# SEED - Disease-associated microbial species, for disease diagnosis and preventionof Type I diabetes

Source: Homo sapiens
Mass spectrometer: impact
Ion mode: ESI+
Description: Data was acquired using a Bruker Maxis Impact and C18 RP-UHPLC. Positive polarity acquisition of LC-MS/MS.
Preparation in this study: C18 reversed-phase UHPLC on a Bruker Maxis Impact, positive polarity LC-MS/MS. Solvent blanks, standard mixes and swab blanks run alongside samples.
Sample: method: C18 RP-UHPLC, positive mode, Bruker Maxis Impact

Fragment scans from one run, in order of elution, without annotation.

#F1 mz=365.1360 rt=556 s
90.978 (112) | 105.033 (40) | 158.965 (155) | 226.951 (36)
243.102 (37) | 300.884 (35) | 365.136 (1000)

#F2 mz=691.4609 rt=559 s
226.953 (34) | 337.104 (98) | 658.426 (39) | 687.950 (36)
688.450 (58) | 688.950 (47) | 689.460 (154) | 689.505 (102)
689.947 (33) | 691.464 (1000)

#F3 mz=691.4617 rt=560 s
158.967 (40) | 226.955 (48) | 337.108 (119) | 687.955 (43)
688.457 (77) | 688.514 (56) | 689.459 (200) | 689.503 (233)
689.955 (40) | 691.464 (1000)

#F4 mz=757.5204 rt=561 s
117.091 (8) | 175.133 (11) | 447.290 (9) | 563.382 (9)
727.481 (10) | 753.990 (17) | 754.503 (47) | 755.507 (30)
755.562 (16) | 757.520 (1000)

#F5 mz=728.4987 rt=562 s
337.106 (27) | 365.135 (19) | 568.499 (15) | 570.471 (24)
691.965 (17) | 725.424 (15) | 725.507 (34) | 726.484 (104)
726.986 (66) | 728.498 (1000)

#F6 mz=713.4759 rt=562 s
211.093 (18) | 623.466 (25) | 690.471 (31) | 690.977 (20)
709.965 (33) | 710.466 (33) | 710.989 (13) | 711.470 (16)
711.538 (27) | 713.476 (1000)

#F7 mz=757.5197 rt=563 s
117.091 (8) | 447.294 (8) | 505.333 (7) | 563.377 (7)
621.423 (6) | 754.508 (5) | 755.566 (7) | 757.520 (1000)

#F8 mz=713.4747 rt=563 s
87.044 (14) | 211.094 (13) | 623.459 (19) | 690.473 (20)
690.979 (15) | 709.966 (39) | 710.470 (29) | 711.471 (25)
711.529 (19) | 713.476 (1000)

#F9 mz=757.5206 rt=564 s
117.090 (7) | 175.133 (6) | 389.253 (7) | 447.294 (10)
505.337 (8) | 563.378 (6) | 621.417 (5) | 679.461 (5)
757.521 (1000)

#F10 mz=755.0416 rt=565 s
117.091 (651) | 175.133 (707) | 186.125 (444) | 389.251 (814)
447.293 (1000) | 505.335 (869) | 563.378 (726) | 621.419 (703)
679.459 (577) | 737.503 (487)

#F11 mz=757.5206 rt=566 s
117.091 (6) | 389.251 (7) | 447.293 (8) | 505.335 (6)
563.376 (8) | 621.418 (6) | 757.521 (1000)

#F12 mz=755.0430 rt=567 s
117.091 (856) | 175.133 (578) | 186.126 (652) | 389.252 (806)
447.293 (1000) | 505.334 (705) | 563.377 (806) | 621.418 (789)
679.462 (596) | 737.504 (577)

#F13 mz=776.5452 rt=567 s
117.091 (924) | 157.104 (516) | 175.134 (631) | 186.124 (496)
233.175 (494) | 389.250 (854) | 447.292 (1000) | 505.334 (806)
563.375 (723) | 621.419 (592)

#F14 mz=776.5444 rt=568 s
117.091 (1000) | 157.105 (472) | 175.133 (688) | 186.125 (605)
233.175 (519) | 389.251 (782) | 447.295 (775) | 505.337 (816)
563.376 (619) | 621.418 (532)

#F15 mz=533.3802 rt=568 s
90.978 (15) | 158.964 (15) | 226.949 (11) | 360.848 (10)
512.669 (12) | 530.381 (11) | 531.386 (210) | 533.382 (1000)

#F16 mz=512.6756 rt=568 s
382.837 (69) | 400.843 (63) | 451.354 (124) | 512.678 (1000)

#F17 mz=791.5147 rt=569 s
365.137 (172) | 366.139 (34) | 756.510 (178) | 757.016 (123)
757.521 (1000) | 758.022 (864) | 758.525 (499) | 759.029 (122)
759.523 (38) | 789.564 (44)

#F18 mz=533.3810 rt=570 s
158.963 (23) | 249.109 (17) | 531.301 (14) | 531.387 (299)
533.384 (1000)

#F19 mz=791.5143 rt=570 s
365.136 (165) | 756.515 (275) | 757.019 (157) | 757.522 (1000)
758.023 (897) | 758.524 (439) | 759.023 (161) | 787.544 (69)
788.047 (80) | 789.570 (77)

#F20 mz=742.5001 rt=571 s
226.950 (19) | 447.296 (18) | 505.332 (18) | 679.465 (19)
719.488 (19) | 720.004 (21) | 739.562 (66) | 740.503 (19)
740.565 (25) | 742.498 (1000)

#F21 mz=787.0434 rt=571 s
756.509 (111) | 757.012 (83) | 757.520 (234) | 758.018 (144)
758.517 (29) | 783.597 (60) | 784.509 (19) | 784.599 (38)
785.523 (64) | 787.044 (1000)

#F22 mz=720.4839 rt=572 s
90.981 (31) | 226.953 (54) | 365.140 (37) | 420.852 (55)
466.871 (32) | 717.469 (113) | 717.552 (248) | 718.463 (59)
718.549 (120) | 720.483 (1000)

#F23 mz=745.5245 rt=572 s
719.499 (40) | 719.994 (21) | 742.497 (1000) | 742.908 (27)
742.999 (878) | 743.500 (440) | 744.000 (147)

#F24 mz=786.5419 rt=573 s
365.139 (17) | 447.293 (10) | 756.512 (17) | 757.009 (12)
757.520 (40) | 758.022 (13) | 783.533 (9) | 783.596 (24)
784.600 (16) | 786.542 (1000)

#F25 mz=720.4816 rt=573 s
101.059 (55) | 558.797 (68) | 717.497 (251) | 717.550 (334)
717.980 (77) | 718.403 (62) | 718.436 (77) | 718.491 (198)
718.554 (104) | 720.485 (1000)

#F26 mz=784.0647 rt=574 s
117.091 (618) | 157.103 (504) | 337.106 (490) | 365.135 (929)
389.250 (595) | 447.297 (711) | 505.333 (717) | 563.375 (446)
621.415 (576) | 781.572 (1000)

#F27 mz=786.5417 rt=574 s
117.090 (8) | 175.134 (7) | 186.124 (6) | 389.251 (7)
447.294 (8) | 505.335 (9) | 563.378 (9) | 737.505 (6)
783.597 (7) | 786.542 (1000)

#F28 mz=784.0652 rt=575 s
117.091 (1000) | 157.105 (494) | 175.133 (543) | 365.136 (760)
389.253 (982) | 447.292 (802) | 505.333 (726) | 563.376 (749)
621.422 (742) | 679.462 (746)

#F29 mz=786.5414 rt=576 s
117.090 (6) | 389.252 (7) | 447.292 (9) | 505.335 (8)
563.374 (7) | 621.419 (6) | 737.502 (5) | 786.541 (1000)

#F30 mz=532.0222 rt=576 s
120.988 (27) | 158.966 (46) | 529.373 (37) | 530.376 (29)
532.024 (1000)

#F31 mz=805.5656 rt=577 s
117.091 (1000) | 175.134 (961) | 186.124 (782) | 233.175 (551)
389.251 (871) | 447.293 (995) | 505.333 (818) | 563.378 (776)
621.419 (642) | 679.459 (708)

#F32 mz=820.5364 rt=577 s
365.139 (21) | 785.538 (42) | 786.035 (44) | 786.540 (1000)
787.043 (970) | 787.545 (510) | 788.046 (192) | 788.546 (78)

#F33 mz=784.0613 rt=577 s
117.091 (665) | 175.133 (521) | 186.125 (425) | 389.250 (664)
447.295 (1000) | 505.335 (838) | 563.377 (795) | 621.417 (793)
679.462 (648) | 737.505 (570)

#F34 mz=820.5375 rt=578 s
785.535 (67) | 786.031 (39) | 786.541 (1000) | 787.043 (811)
787.544 (464) | 788.046 (170) | 788.551 (57)

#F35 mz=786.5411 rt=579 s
389.250 (6) | 447.292 (7) | 505.335 (6) | 563.376 (5)
621.419 (5) | 786.541 (1000)

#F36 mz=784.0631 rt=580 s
117.090 (568) | 175.133 (510) | 186.125 (459) | 389.249 (889)
447.293 (1000) | 505.335 (850) | 563.375 (820) | 621.422 (698)
679.462 (635) | 737.505 (502)

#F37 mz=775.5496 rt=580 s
117.091 (342) | 389.251 (348) | 447.292 (314) | 505.335 (433)
563.379 (409) | 621.419 (277) | 771.526 (376) | 772.021 (1000)
772.520 (681) | 773.022 (400)

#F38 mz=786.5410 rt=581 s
447.292 (6) | 505.334 (6) | 563.375 (6) | 621.420 (6)
786.541 (1000)

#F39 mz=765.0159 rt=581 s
99.081 (35) | 216.927 (34) | 226.953 (70) | 337.105 (128)
338.110 (45) | 761.503 (40) | 761.576 (43) | 762.505 (63)
763.510 (164) | 765.013 (1000)

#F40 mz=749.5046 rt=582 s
216.923 (24) | 337.106 (26) | 365.141 (26) | 745.978 (25)
746.499 (38) | 747.420 (104) | 747.514 (136) | 747.922 (82)
749.504 (1000)

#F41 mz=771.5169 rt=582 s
175.134 (18) | 226.951 (79) | 389.248 (24) | 447.291 (27)
505.333 (29) | 621.423 (21) | 748.510 (22) | 769.439 (28)
769.931 (38) | 771.519 (1000)

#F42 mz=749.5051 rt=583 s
216.922 (52) | 226.952 (102) | 337.105 (42) | 746.423 (35)
746.499 (51) | 746.901 (28) | 747.419 (99) | 747.518 (125)
747.925 (166) | 749.505 (1000)

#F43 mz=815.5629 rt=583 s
117.090 (14) | 785.536 (86) | 786.034 (69) | 786.543 (351)
787.044 (190) | 787.542 (57) | 813.457 (45) | 813.599 (21)
813.961 (28) | 815.563 (1000)

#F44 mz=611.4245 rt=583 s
158.962 (35) | 200.951 (47) | 337.103 (34) | 362.828 (41)
609.348 (37) | 609.458 (73) | 611.428 (1000)

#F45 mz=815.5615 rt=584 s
186.126 (12) | 785.535 (29) | 786.031 (23) | 786.542 (119)
787.044 (61) | 787.544 (16) | 813.460 (25) | 813.545 (14)
813.966 (17) | 815.564 (1000)

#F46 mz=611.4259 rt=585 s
129.989 (29) | 158.964 (43) | 337.112 (36) | 608.391 (34)
608.458 (30) | 609.421 (38) | 609.475 (43) | 609.924 (33)
611.427 (1000)

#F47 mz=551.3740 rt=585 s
548.401 (119) | 549.367 (47) | 551.373 (1000)

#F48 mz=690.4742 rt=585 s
158.964 (42) | 216.923 (57) | 218.919 (21) | 226.951 (91)
669.951 (22) | 687.440 (27) | 687.538 (61) | 688.463 (43)
688.538 (46) | 690.474 (1000)

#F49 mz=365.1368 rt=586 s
90.977 (316) | 105.031 (36) | 158.964 (276) | 184.892 (64)
226.952 (113) | 243.098 (81) | 300.887 (39) | 365.137 (1000)

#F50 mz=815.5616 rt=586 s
117.092 (6) | 389.249 (6) | 447.292 (7) | 621.419 (8)
679.461 (7) | 786.542 (8) | 787.047 (7) | 813.457 (8)
813.968 (7) | 815.563 (1000)

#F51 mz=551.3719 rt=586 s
240.920 (22) | 322.865 (19) | 337.108 (16) | 505.345 (18)
548.398 (30) | 549.409 (35) | 551.373 (1000)

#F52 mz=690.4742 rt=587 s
158.964 (38) | 216.924 (51) | 226.952 (69) | 352.899 (18)
687.538 (75) | 688.475 (29) | 688.542 (31) | 690.473 (1000)

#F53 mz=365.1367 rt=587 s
90.976 (411) | 105.032 (33) | 158.965 (187) | 163.077 (26)
184.890 (45) | 226.952 (67) | 243.097 (76) | 365.137 (1000)

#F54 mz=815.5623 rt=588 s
117.090 (5) | 337.105 (7) | 389.250 (5) | 447.294 (7)
505.334 (7) | 563.376 (8) | 621.417 (6) | 679.463 (6)
815.563 (1000)

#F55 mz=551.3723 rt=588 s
117.090 (9) | 158.964 (7) | 218.918 (12) | 240.916 (13)
389.242 (8) | 549.313 (7) | 549.369 (8) | 551.372 (1000)

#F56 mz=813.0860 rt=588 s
117.091 (568) | 186.125 (551) | 337.103 (561) | 389.251 (813)
447.293 (803) | 505.334 (1000) | 563.379 (778) | 621.419 (903)
679.463 (515) | 737.501 (570)

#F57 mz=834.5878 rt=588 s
117.091 (803) | 175.133 (806) | 186.124 (630) | 389.253 (661)
447.293 (1000) | 505.335 (777) | 563.376 (764) | 621.417 (575)
679.463 (596) | 737.499 (457)

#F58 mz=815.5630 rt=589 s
117.091 (5) | 389.251 (6) | 447.293 (6) | 505.335 (7)
563.380 (6) | 621.417 (7) | 679.461 (6) | 737.501 (5)
815.563 (1000)

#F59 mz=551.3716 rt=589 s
240.921 (8) | 322.873 (6) | 389.251 (7) | 447.288 (5)
505.338 (7) | 551.372 (1000)

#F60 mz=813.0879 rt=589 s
117.091 (648) | 175.134 (591) | 186.126 (599) | 337.106 (929)
389.251 (813) | 447.294 (854) | 505.334 (1000) | 563.376 (977)
621.420 (775) | 679.462 (861)

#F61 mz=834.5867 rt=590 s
117.091 (842) | 157.104 (514) | 175.133 (647) | 186.125 (655)
389.252 (968) | 447.293 (1000) | 505.335 (793) | 563.377 (873)
621.419 (627) | 679.459 (589)

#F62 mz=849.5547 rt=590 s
814.557 (75) | 815.055 (64) | 815.562 (1000) | 816.065 (917)
816.566 (516) | 817.067 (172) | 817.572 (47)

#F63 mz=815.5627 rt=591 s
447.295 (5) | 505.335 (6) | 563.378 (6) | 621.418 (5)
679.461 (5) | 815.563 (1000)

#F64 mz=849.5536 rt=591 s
814.557 (73) | 815.057 (58) | 815.563 (1000) | 816.065 (928)
816.566 (512) | 817.068 (185) | 817.568 (43)

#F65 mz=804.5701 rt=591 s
117.090 (215) | 226.952 (185) | 389.254 (210) | 447.296 (258)
505.335 (216) | 679.459 (191) | 800.545 (252) | 801.038 (1000)
801.544 (847) | 802.043 (228)

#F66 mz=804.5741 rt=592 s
389.251 (110) | 447.295 (152) | 505.335 (127) | 563.378 (136)
769.429 (93) | 800.541 (357) | 801.042 (1000) | 801.544 (865)
802.042 (320) | 802.547 (120)

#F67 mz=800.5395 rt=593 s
115.075 (29) | 117.092 (34) | 389.251 (28) | 447.294 (38)
505.338 (34) | 563.372 (32) | 621.420 (28) | 737.498 (27)
795.540 (29) | 800.539 (1000)

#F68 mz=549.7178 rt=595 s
90.975 (400) | 216.921 (840) | 218.922 (467) | 226.952 (556)
261.144 (436) | 262.151 (529) | 322.866 (564) | 389.251 (418)
546.417 (586) | 547.386 (1000)

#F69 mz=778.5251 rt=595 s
90.978 (38) | 226.951 (104) | 498.836 (55) | 747.418 (190)
747.919 (119) | 775.579 (103) | 776.503 (61) | 776.598 (57)
778.528 (1000)

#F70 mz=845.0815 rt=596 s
505.339 (11) | 621.419 (11) | 814.558 (19) | 815.056 (24)
815.563 (235) | 816.066 (156) | 816.564 (68) | 817.061 (13)
843.572 (55) | 845.086 (1000)

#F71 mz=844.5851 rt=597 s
175.133 (7) | 389.253 (8) | 447.297 (7) | 563.377 (10)
621.416 (8) | 679.465 (7) | 815.564 (54) | 816.063 (38)
816.569 (10) | 844.585 (1000)

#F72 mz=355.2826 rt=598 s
80.949 (62) | 90.977 (153) | 158.964 (97) | 226.951 (53)
355.283 (1000)

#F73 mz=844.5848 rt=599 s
117.090 (7) | 389.254 (6) | 447.293 (8) | 505.336 (9)
563.374 (7) | 621.420 (8) | 679.462 (6) | 815.564 (10)
816.063 (6) | 844.585 (1000)

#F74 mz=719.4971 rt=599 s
90.978 (19) | 226.952 (52) | 330.889 (20) | 398.874 (37)
466.860 (21) | 490.817 (21) | 681.878 (27) | 716.480 (19)
717.487 (81) | 719.493 (1000)

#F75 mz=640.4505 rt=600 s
226.950 (77) | 322.864 (48) | 325.198 (68) | 390.856 (69)
637.356 (122) | 637.432 (197) | 637.850 (167) | 638.356 (73)
638.450 (130) | 640.447 (1000)

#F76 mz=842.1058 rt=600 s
117.091 (760) | 175.134 (810) | 226.952 (748) | 389.253 (800)
447.295 (911) | 505.337 (1000) | 563.378 (893) | 621.420 (907)
679.462 (691) | 737.506 (726)

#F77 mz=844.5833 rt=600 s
117.091 (5) | 447.293 (8) | 505.335 (7) | 563.377 (6)
621.418 (5) | 679.461 (7) | 844.583 (1000)

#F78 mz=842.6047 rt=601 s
117.091 (867) | 175.133 (651) | 186.124 (691) | 389.252 (717)
447.293 (1000) | 505.335 (996) | 563.376 (830) | 621.418 (851)
679.459 (835) | 737.504 (668)

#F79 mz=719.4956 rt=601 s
226.952 (74) | 308.902 (23) | 348.900 (35) | 398.871 (24)
488.846 (20) | 490.803 (29) | 681.877 (42) | 717.419 (30)
717.499 (106) | 719.494 (1000)

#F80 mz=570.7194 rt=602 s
570.046 (80) | 570.313 (6) | 570.381 (81) | 570.571 (6)
570.719 (963) | 570.880 (6) | 571.054 (1000)

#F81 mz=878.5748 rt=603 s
843.579 (69) | 844.080 (59) | 844.583 (1000) | 845.084 (897)
845.586 (486) | 846.090 (195) | 846.590 (56)

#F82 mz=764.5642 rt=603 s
158.965 (14) | 216.924 (23) | 226.953 (47) | 337.107 (9)
761.427 (7) | 761.521 (17) | 762.034 (8) | 762.463 (7)
762.529 (11) | 764.564 (1000)

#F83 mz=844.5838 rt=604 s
447.291 (5) | 563.377 (6) | 621.419 (6) | 679.462 (6)
844.584 (1000)

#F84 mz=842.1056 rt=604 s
117.091 (606) | 186.124 (488) | 389.252 (712) | 447.294 (817)
505.336 (1000) | 563.377 (828) | 621.419 (799) | 679.462 (781)
737.503 (688) | 795.543 (481)

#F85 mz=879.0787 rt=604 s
843.575 (69) | 844.078 (61) | 844.585 (1000) | 845.086 (855)
845.587 (452) | 846.088 (174) | 846.590 (55)

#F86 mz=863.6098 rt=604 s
117.091 (745) | 175.133 (775) | 186.125 (708) | 389.250 (968)
447.293 (1000) | 505.335 (715) | 563.377 (740) | 621.417 (817)
679.459 (655) | 737.503 (565)

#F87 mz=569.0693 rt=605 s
90.976 (156) | 158.964 (528) | 226.952 (1000) | 351.231 (68)
389.252 (157) | 447.292 (164) | 505.336 (133) | 563.375 (195)
566.394 (132) | 566.891 (108)

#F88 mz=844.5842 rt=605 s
447.294 (5) | 505.334 (5) | 621.418 (6) | 844.584 (1000)

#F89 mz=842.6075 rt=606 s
117.091 (690) | 175.134 (527) | 186.124 (684) | 389.253 (673)
447.293 (872) | 505.336 (1000) | 563.377 (823) | 621.419 (969)
679.463 (778) | 737.501 (737)

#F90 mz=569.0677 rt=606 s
90.977 (263) | 158.965 (606) | 226.952 (1000) | 389.253 (311)
438.292 (116) | 447.296 (199) | 505.330 (175) | 563.383 (199)
566.387 (151) | 566.893 (131)

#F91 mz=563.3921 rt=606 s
90.975 (197) | 158.965 (590) | 226.953 (1000) | 389.252 (181)
409.270 (131) | 429.330 (294) | 438.296 (109) | 560.708 (123)
561.040 (276) | 561.372 (165)

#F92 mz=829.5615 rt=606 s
117.093 (17) | 175.133 (18) | 226.952 (30) | 352.904 (16)
389.250 (18) | 505.337 (31) | 563.375 (18) | 621.423 (23)
764.563 (45) | 829.561 (1000)

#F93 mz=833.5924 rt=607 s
226.951 (50) | 389.252 (30) | 563.379 (28) | 829.562 (303)
830.063 (1000) | 830.563 (672) | 831.064 (310) | 831.566 (93)
831.625 (32) | 832.060 (31)

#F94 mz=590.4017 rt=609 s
90.979 (21) | 337.106 (20) | 570.719 (161) | 571.050 (107)
571.382 (60) | 587.423 (37) | 587.547 (246) | 588.409 (133)
588.553 (122) | 590.402 (1000)

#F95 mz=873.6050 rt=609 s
117.092 (10) | 175.133 (12) | 621.427 (9) | 843.580 (17)
844.076 (11) | 844.584 (328) | 845.085 (213) | 845.584 (61)
871.582 (12) | 873.604 (1000)

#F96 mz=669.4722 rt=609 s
129.986 (39) | 158.966 (118) | 216.917 (32) | 226.953 (241)
265.958 (36) | 667.442 (122) | 667.774 (66) | 669.466 (1000)

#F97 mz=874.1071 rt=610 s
505.336 (8) | 563.381 (8) | 621.421 (10) | 679.461 (8)
795.544 (7) | 844.586 (88) | 845.087 (55) | 845.587 (23)
872.596 (99) | 874.106 (1000)

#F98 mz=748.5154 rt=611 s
157.124 (17) | 216.924 (48) | 226.951 (58) | 294.939 (18)
352.907 (18) | 410.855 (18) | 745.515 (55) | 745.557 (47)
746.513 (37) | 748.517 (1000)

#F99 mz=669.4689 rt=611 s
90.976 (62) | 158.963 (81) | 216.922 (39) | 226.951 (195)
265.961 (44) | 666.452 (38) | 666.515 (43) | 667.455 (88)
667.768 (47) | 669.469 (1000)

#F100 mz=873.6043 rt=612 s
186.124 (6) | 389.250 (5) | 447.292 (7) | 505.334 (7)
563.380 (7) | 621.419 (7) | 679.463 (7) | 844.580 (10)
845.083 (6) | 873.605 (1000)

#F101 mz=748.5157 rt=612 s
99.081 (20) | 216.925 (45) | 226.952 (54) | 337.106 (25)
352.902 (26) | 745.435 (23) | 745.510 (55) | 745.563 (27)
746.534 (41) | 748.517 (1000)

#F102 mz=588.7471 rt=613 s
158.966 (583) | 216.924 (639) | 331.211 (1000) | 371.242 (778)
389.255 (635) | 438.285 (687) | 438.793 (468) | 447.292 (917)
505.338 (560) | 563.373 (821)

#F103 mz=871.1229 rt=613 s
117.090 (420) | 175.134 (539) | 186.124 (582) | 389.249 (508)
447.292 (686) | 505.337 (1000) | 563.377 (803) | 621.418 (737)
679.458 (621) | 737.501 (724)

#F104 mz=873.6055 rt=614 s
505.335 (6) | 563.378 (6) | 621.417 (6) | 679.463 (7)
737.502 (6) | 873.606 (1000)

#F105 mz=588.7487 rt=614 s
216.924 (392) | 313.200 (398) | 331.210 (626) | 389.251 (920)
409.270 (677) | 438.288 (624) | 447.294 (1000) | 467.312 (608)
505.337 (797) | 563.377 (491)

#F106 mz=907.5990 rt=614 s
226.948 (24) | 872.594 (87) | 873.099 (78) | 873.606 (979)
874.107 (1000) | 874.610 (579) | 875.113 (241) | 875.609 (71)

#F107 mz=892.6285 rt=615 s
117.091 (1000) | 175.134 (569) | 186.125 (770) | 389.253 (795)
447.295 (785) | 505.337 (707) | 563.380 (679) | 621.417 (803)
679.462 (671) | 737.505 (518)

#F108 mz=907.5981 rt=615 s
226.951 (20) | 872.599 (72) | 873.100 (78) | 873.605 (1000)
873.999 (28) | 874.107 (985) | 874.609 (563) | 875.109 (206)
875.613 (62)

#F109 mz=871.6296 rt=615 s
157.104 (517) | 186.125 (612) | 389.252 (584) | 447.294 (1000)
505.337 (858) | 563.378 (774) | 621.418 (854) | 679.460 (851)
737.504 (796) | 795.542 (592)

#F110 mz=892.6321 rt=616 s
117.091 (1000) | 175.133 (804) | 186.125 (861) | 389.253 (919)
447.295 (930) | 505.336 (910) | 563.376 (727) | 621.420 (782)
679.459 (723) | 737.502 (611)

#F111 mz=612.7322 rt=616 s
216.923 (32) | 226.951 (44) | 589.402 (64) | 589.730 (60)
590.067 (990) | 590.403 (1000) | 590.737 (497) | 591.072 (248)
591.408 (60) | 610.425 (34)

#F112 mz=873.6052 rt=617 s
447.294 (6) | 505.336 (5) | 621.418 (5) | 679.462 (6)
873.605 (1000)

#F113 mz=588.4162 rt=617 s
117.091 (348) | 313.197 (391) | 351.227 (310) | 371.240 (310)
389.252 (1000) | 409.770 (319) | 438.285 (307) | 447.291 (764)
505.334 (750) | 563.379 (862)

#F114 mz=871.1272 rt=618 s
117.091 (636) | 175.133 (746) | 389.251 (708) | 447.294 (939)
505.336 (804) | 563.376 (872) | 621.418 (1000) | 679.458 (892)
737.504 (809) | 795.540 (567)

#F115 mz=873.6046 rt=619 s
505.334 (5) | 563.378 (5) | 621.418 (6) | 679.461 (6)
737.504 (5) | 873.605 (1000)

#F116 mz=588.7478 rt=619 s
117.091 (381) | 331.206 (528) | 389.251 (894) | 409.269 (587)
438.293 (415) | 447.294 (1000) | 496.328 (398) | 505.337 (951)
563.378 (859) | 564.384 (382)

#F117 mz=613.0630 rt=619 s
216.922 (60) | 226.953 (48) | 590.067 (828) | 590.403 (1000)
590.736 (517) | 591.072 (228) | 609.418 (62) | 609.747 (207)
610.083 (128) | 610.421 (81)

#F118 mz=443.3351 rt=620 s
90.975 (21) | 441.315 (49) | 443.335 (1000)
